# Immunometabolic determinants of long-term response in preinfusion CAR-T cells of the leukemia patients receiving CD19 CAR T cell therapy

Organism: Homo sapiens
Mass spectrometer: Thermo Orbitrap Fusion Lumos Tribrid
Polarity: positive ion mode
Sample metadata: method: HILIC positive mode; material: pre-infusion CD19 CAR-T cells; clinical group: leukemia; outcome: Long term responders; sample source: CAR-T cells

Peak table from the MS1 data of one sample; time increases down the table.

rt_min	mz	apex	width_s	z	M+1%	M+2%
7.11	374.963	5.3e5	8	-	-	-
7.11	246.933	1.3e5	7	-	-	-
7.12	292.960	5.8e5	9	-	-	-
7.12	359.124	4.4e5	6	-	-	-
7.12	435.979	3.0e5	6	-	-	-
7.12	256.017	2.8e5	5	-	-	-
7.12	430.162	2.7e5	4	-	-	-
7.12	344.985	2.5e5	15	-	-	-
7.12	107.967	1.9e5	5	-	-	-
7.12	333.973	1.9e5	13	-	-	-
7.13	186.987	4.5e5	4	-	-	-
7.13	775.088	2.9e5	7	-	-	-
7.13	386.124	2.3e5	4	-	-	-
7.13	362.958	1.3e5	7	-	-	-
7.13	369.188	1.0e5	16	-	-	-
7.14	501.199	1.8e5	5	-	-	-
7.14	311.147	1.4e5	20	-	-	-
7.14	216.100	1.2e5	5	-	-	-
7.15	184.980	5.1e5	4	-	-	-
7.15	266.983	4.9e5	4	-	-	-
7.15	348.986	3.3e5	3	-	-	-
7.15	430.989	2.9e5	4	-	-	-
7.15	194.117	2.0e5	8	-	-	-
7.15	427.104	1.8e5	4	-	-	-
7.15	135.003	1.0e5	6	-	-	-
7.16	162.998	3.7e5	4	-	-	-
7.16	449.086	2.5e5	4	-	-	-
7.16	464.891	2.3e5	7	-	-	-
7.16	329.157	1.9e5	16	-	-	-
7.16	531.089	1.4e5	2	-	-	-
7.16	426.988	1.4e5	10	-	-	-
7.16	280.954	1.2e5	14	-	-	-
7.16	381.188	9.4e4	10	-	-	-
7.17	693.085	6.5e5	8	1	31	-
7.17	80.131	5.9e5	8	-	-	-
7.17	445.060	1.3e5	3	-	-	-
7.17	542.868	1.0e5	8	-	-	-
7.17	374.303	1.0e5	13	-	-	-
7.18	505.035	1.4e5	8	-	-	-
7.19	217.105	4.1e5	42	-	-	-
7.20	178.284	3.6e5	2	-	-	-
7.20	81.045	2.8e5	11	-	-	-
7.20	488.927	1.3e5	10	-	-	-
7.20	138.091	1.1e5	7	-	-	-
7.20	295.152	9.0e4	14	-	-	-
7.21	383.037	8.5e5	2	-	-	-
7.21	625.153	7.0e5	5	1	19	-
7.21	479.112	6.8e5	3	-	-	-
7.21	457.130	5.9e5	3	-	-	-
7.21	465.040	4.3e5	3	-	-	-
7.21	97.076	3.3e5	11	-	-	-
7.21	561.115	3.2e5	3	-	-	-
7.21	707.156	3.2e5	5	-	-	-
7.21	547.044	2.7e5	2	-	-	-
7.21	789.160	1.7e5	5	-	-	-
7.21	324.922	1.4e5	14	-	-	-
7.21	250.178	1.2e5	5	-	-	-
7.21	385.183	1.0e5	9	-	-	-
7.21	425.028	9.1e4	15	-	-	-
7.21	399.199	9.0e4	9	-	-	-
7.22	191.029	1.6e5	4	-	-	-
7.22	213.011	1.2e5	4	-	-	-
7.23	118.086	8.1e5	7	-	-	-
7.26	262.982	2.2e5	24	-	-	-
7.26	100.087	1.0e5	66	-	-	-
7.27	115.087	6.3e5	17	-	-	-
7.27	87.092	3.6e5	17	-	-	-
7.30	123.055	3.6e5	24	-	-	-
7.30	81.045	3.2e5	6	-	-	-
7.30	450.051	1.5e5	11	-	-	-
7.30	161.030	1.3e5	8	-	-	-
7.31	403.029	1.3e5	9	-	-	-
7.32	131.118	1.0e6	7	-	-	-
7.32	126.136	8.5e5	7	-	-	-
7.32	341.029	3.8e5	15	-	-	-
7.32	368.047	3.5e5	11	-	-	-
7.32	423.032	2.6e5	11	-	-	-
7.32	387.055	1.8e5	14	-	-	-
7.32	343.026	1.6e5	13	-	-	-
7.32	460.865	1.1e5	11	-	-	-
7.32	684.202	1.0e5	83	-	-	-
7.32	603.012	9.7e4	6	-	-	-
7.33	299.044	1.5e5	14	-	-	-
7.33	601.109	1.4e5	9	-	-	-
7.33	323.063	1.1e5	11	-	-	-
7.35	80.131	4.6e5	5	-	-	-
7.35	737.285	3.8e5	3	1	26	15
7.35	759.267	3.4e5	4	1	29	19
7.35	781.248	3.0e5	5	1	41	22
7.35	237.091	2.5e5	5	-	-	-
7.35	113.071	2.2e5	64	-	-	-
7.36	117.066	5.4e5	7	-	-	-
7.36	277.062	2.9e5	4	-	-	-
7.36	245.114	1.3e5	4	-	-	-
7.37	97.076	3.7e5	5	-	-	-
7.37	178.286	2.1e5	7	-	-	-
7.37	213.090	8.9e4	7	-	-	-
7.39	267.096	1.1e5	6	-	-	-
7.42	271.973	1.6e5	11	-	-	-
7.44	81.045	2.4e5	13	-	-	-
